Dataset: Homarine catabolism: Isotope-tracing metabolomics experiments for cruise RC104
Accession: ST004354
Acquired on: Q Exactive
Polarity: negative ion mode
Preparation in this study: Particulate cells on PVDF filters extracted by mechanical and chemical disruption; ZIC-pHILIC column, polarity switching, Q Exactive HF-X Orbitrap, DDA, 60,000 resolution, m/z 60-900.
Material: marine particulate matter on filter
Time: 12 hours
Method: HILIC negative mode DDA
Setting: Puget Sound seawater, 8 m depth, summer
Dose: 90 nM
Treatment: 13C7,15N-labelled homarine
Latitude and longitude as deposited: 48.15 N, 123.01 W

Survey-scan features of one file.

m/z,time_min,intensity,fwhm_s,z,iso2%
198.0778,9.28,3.5e4,16,-,-
94.9124,9.28,3.5e4,6,-,-
96.9104,9.28,3.4e4,16,-,-
65.9972,9.28,3.4e4,24,-,-
108.0189,9.28,3.3e4,10,-,-
160.0505,9.28,3.0e4,8,-,-
177.0772,9.28,2.9e4,40,-,-
161.0458,9.28,2.7e4,6,-,-
135.0664,9.28,2.4e4,13,-,-
119.0602,9.28,2.1e4,7,-,-
212.1228,9.28,1.6e4,36,-,-
94.0033,9.28,1.6e4,9,-,-
138.0297,9.28,1.6e4,14,-,-
119.0342,9.28,1.5e4,12,-,-
61.0043,9.28,1.4e4,7,-,-
134.9807,9.32,5.0e4,39,-,-
172.9758,9.32,3.6e4,33,-,-
100.0390,9.32,2.7e4,69,-,-
298.6838,9.34,7.7e4,46,-,-
106.9423,9.34,2.0e4,8,-,-
254.8878,9.34,1.9e4,8,-,-
153.0658,9.34,1.7e4,20,-,-
206.1621,9.34,1.4e4,21,-,-
211.2792,9.37,4.1e4,18,-,-
331.6548,9.37,2.1e4,6,-,-
123.0187,9.37,1.9e4,26,-,-
127.0500,9.37,1.8e4,13,-,-
163.8954,9.39,3.5e4,43,-,-
345.7185,9.39,2.2e4,6,-,-
151.0600,9.41,5.5e4,16,-,-
148.1120,9.41,5.3e4,191,-,-
190.9740,9.41,3.6e4,24,-,-
165.0183,9.41,3.4e4,44,-,-
165.8934,9.41,2.9e4,39,-,-
287.7048,9.41,2.4e4,5,-,-
80.9638,9.43,7.2e4,194,-,-
91.0207,9.43,5.9e4,36,-,-
298.6863,9.43,4.3e4,18,-,-
285.7073,9.43,2.4e4,9,-,-
158.9553,9.43,1.7e4,10,-,-
94.9916,9.43,1.7e4,23,-,-
199.1694,9.43,1.5e4,15,-,-
250.7383,9.45,7.5e4,13,-,-
248.7405,9.45,4.5e4,11,-,-
121.0282,9.45,3.5e4,58,-,-
300.6847,9.45,2.3e4,9,-,-
94.0284,9.45,1.6e4,40,-,-
61.0074,9.45,1.3e4,17,-,-
259.7311,9.47,9.1e4,16,-,-
157.0509,9.47,6.1e4,9,-,-
252.7360,9.47,4.6e4,13,-,-
243.7547,9.47,4.4e4,13,-,-
261.7287,9.47,4.0e4,16,-,-
239.7598,9.47,3.1e4,11,-,-
180.8117,9.47,2.4e4,17,-,-
162.8398,9.47,2.3e4,19,-,-
354.8771,9.47,2.1e4,9,-,-
101.0230,9.47,1.4e4,50,-,-
255.7352,9.49,4.6e4,16,-,-
296.6886,9.49,3.5e4,15,-,-
262.7278,9.49,2.8e4,14,-,-
256.7345,9.49,1.7e4,13,-,-
245.7519,9.49,1.7e4,9,-,-
241.7573,9.51,5.9e4,13,-,-
258.7326,9.51,3.0e4,15,-,-
76.9867,9.51,2.2e4,19,-,-
239.1396,9.51,1.9e4,31,-,-
254.7334,9.51,1.3e4,11,-,-
204.7908,9.53,7.2e4,18,-,-
215.7805,9.53,4.3e4,19,-,-
112.9216,9.53,4.0e4,5,-,-
61.0201,9.53,1.7e4,19,-,-
168.0491,9.53,1.7e4,19,-,-
158.0461,9.53,1.5e4,11,-,-
182.8095,9.53,1.4e4,7,-,-
139.0500,9.53,1.4e4,24,-,-
159.0665,9.55,4.7e4,27,-,-
260.7299,9.55,4.4e4,11,-,-
212.0181,9.55,3.7e4,31,-,-
133.0395,9.55,2.4e4,20,-,-
178.8144,9.58,9.1e4,24,-,-
226.8790,9.58,3.6e4,12,-,-
121.0282,9.58,3.1e4,21,-,-
216.7800,9.58,2.1e4,19,-,-
118.9505,9.58,1.8e4,11,-,-
146.0964,9.58,1.6e4,26,-,-
76.9575,9.58,1.2e4,9,-,-
176.8163,9.60,7.5e4,21,-,-
208.7857,9.60,5.0e4,14,-,-
211.9118,9.60,4.0e4,6,-,-
152.9466,9.60,2.4e4,23,-,-
123.9007,9.60,2.4e4,27,-,-
193.8147,9.60,2.1e4,23,-,-
89.0131,9.60,2.1e4,20,-,-
212.2382,9.60,1.8e4,9,-,-
161.0457,9.60,1.6e4,9,-,-
104.0241,9.60,1.4e4,20,-,-
213.7834,9.62,6.4e4,20,-,-
141.0002,9.62,6.0e4,46,-,-
153.8675,9.62,5.4e4,42,-,-
150.9493,9.62,4.6e4,22,-,-
211.7856,9.62,4.4e4,19,-,-
228.8768,9.62,3.5e4,15,-,-
171.8300,9.62,2.1e4,7,-,-
254.7366,9.62,1.9e4,11,-,-
228.9036,9.62,1.4e4,14,-,-
212.7850,9.62,1.3e4,11,-,-
157.0509,9.63,7.7e4,11,-,-
66.0084,9.63,4.4e4,13,-,-
201.8013,9.63,3.6e4,37,-,-
140.8713,9.63,3.0e4,40,-,-
132.8989,9.63,2.4e4,30,-,-
110.0428,9.63,2.1e4,46,-,-
161.0822,9.63,2.0e4,19,-,-
225.0886,9.63,1.8e4,9,-,-
135.0664,9.63,1.8e4,15,-,-
98.0346,9.63,1.7e4,14,-,-
119.0601,9.63,1.5e4,15,-,-
127.0500,9.63,1.5e4,7,-,-
120.0190,9.63,1.4e4,16,-,-
164.0819,9.63,1.4e4,9,-,-
162.0775,9.63,1.4e4,11,-,-
201.8577,9.66,8.8e4,19,-,-
217.7782,9.66,2.2e4,18,-,-
113.0343,9.66,2.1e4,19,-,-
117.0908,9.66,1.4e4,18,-,-
136.8763,9.68,8.3e4,46,-,-
131.0351,9.68,8.3e4,17,-,-
171.0666,9.68,7.8e4,13,-,-
199.8597,9.68,7.5e4,17,-,-
171.8307,9.68,4.3e4,7,-,-
173.0823,9.68,3.1e4,34,-,-
160.0618,9.68,2.7e4,7,-,-
214.7824,9.68,2.5e4,18,-,-
252.7391,9.68,2.2e4,15,-,-
165.0772,9.68,2.2e4,39,-,-
108.0383,9.68,2.0e4,13,-,-
137.8906,9.68,2.0e4,61,-,-
84.0190,9.68,1.9e4,15,-,-
207.8982,9.68,1.9e4,19,-,-
92.0321,9.68,1.7e4,27,-,-
187.0616,9.68,1.7e4,15,-,-
202.0726,9.68,1.6e4,13,-,-
140.0454,9.68,1.6e4,19,-,-
206.1622,9.68,1.4e4,9,-,-
168.8837,9.68,1.3e4,18,-,-
180.8120,9.70,3.4e4,10,-,-
156.8723,9.70,2.6e4,27,-,-
203.9020,9.70,1.9e4,17,-,-
96.9204,9.72,3.3e4,11,-,-
155.8645,9.72,3.1e4,42,-,-
228.0693,9.72,1.6e4,29,-,-
163.8384,9.72,1.3e4,11,-,-
138.8744,9.74,7.2e4,43,-,-
203.8549,9.74,3.5e4,16,-,-
208.7887,9.74,2.6e4,21,-,-
206.7912,9.74,2.5e4,25,-,-
173.8280,9.74,2.3e4,23,-,-
174.8600,9.74,1.7e4,18,-,-
166.8320,9.74,1.4e4,17,-,-
96.9527,9.74,1.3e4,15,-,-
218.7883,9.77,7.1e4,21,-,-
164.8383,9.77,4.5e4,9,-,-
216.7904,9.77,3.8e4,20,-,-
138.8589,9.77,1.5e4,14,-,-
148.0505,9.79,7.4e4,7,-,-
135.8936,9.79,5.6e4,48,-,-
220.7858,9.79,5.2e4,19,-,-
158.8695,9.79,1.3e4,19,-,-
158.8456,9.81,3.2e4,27,-,-
177.8364,9.81,2.7e4,23,-,-
222.7835,9.81,1.7e4,20,-,-
61.0092,9.81,1.5e4,17,-,-
164.0455,9.81,1.4e4,43,-,-
61.1149,9.82,8.0e4,7,-,-
168.8352,9.82,4.4e4,24,-,-
154.8744,9.82,3.0e4,34,-,-
114.8942,9.82,2.9e4,23,-,-
170.8807,9.82,1.8e4,44,-,-
150.9174,9.82,1.4e4,7,-,-
164.8383,9.84,6.2e4,5,-,-
173.8415,9.84,3.8e4,22,-,-
74.9606,9.84,3.7e4,39,-,-
270.7590,9.84,1.5e4,6,-,-
178.8329,9.88,5.5e4,22,-,-
211.2793,9.88,3.6e4,18,-,-
180.0656,9.88,2.9e4,22,-,-
178.8578,9.88,2.2e4,49,-,-
136.8606,9.88,2.2e4,35,-,-
76.9576,9.88,2.0e4,15,-,-
61.0361,9.90,4.7e4,20,-,-
186.0776,9.90,3.7e4,9,-,-
116.8922,9.90,2.6e4,20,-,-
108.9005,9.90,2.6e4,8,-,-
61.0254,9.90,1.8e4,27,-,-
168.8310,9.90,1.5e4,23,-,-
333.0187,9.90,1.5e4,9,-,-
97.9718,9.92,6.7e4,15,-,-
166.8337,9.92,2.8e4,15,-,-
133.0507,9.95,8.7e4,10,-,-
